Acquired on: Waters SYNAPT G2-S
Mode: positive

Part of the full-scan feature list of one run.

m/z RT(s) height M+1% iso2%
802.5450 151 9.3e2 - -
622.4112 151 8.0e2 - -
207.0322 151 7.4e2 - -
489.3160 151 7.2e2 - -
179.0355 151 7.1e2 - -
371.0635 151 6.2e2 - -
804.4796 151 5.9e2 - -
741.5246 154 1.0e3 - -
448.3401 154 9.4e2 - -
222.0978 154 8.9e2 - -
763.2163 154 8.4e2 - -
480.3096 154 8.1e2 - -
439.1914 154 7.3e2 - -
787.6713 154 6.2e2 - -
424.3402 159 1.2e3 - -
650.3977 159 1.1e3 - -
752.2328 159 9.6e2 - -
716.4472 159 8.9e2 - -
662.3997 159 7.3e2 - -
837.2290 159 7.1e2 - -
787.6623 163 9.9e2 - -
154.0972 163 9.3e2 - -
411.1805 163 8.9e2 - -
830.5011 163 8.9e2 - -
665.4225 163 8.2e2 - -
621.3912 163 8.1e2 - -
289.1405 163 6.1e2 - -
306.3062 163 5.9e2 - -
375.2123 168 8.4e2 - -
664.4131 168 5.9e2 - -
768.5536 171 9.4e2 - -
184.0969 171 8.8e2 - -
159.0081 171 7.7e2 - -
791.5382 171 5.8e2 - -
550.3266 176 9.7e2 - -
214.2532 176 7.1e2 - -
631.1125 176 6.5e2 - -
289.0326 179 9.8e2 - -
608.2958 179 9.7e2 - -
143.0311 179 8.2e2 - -
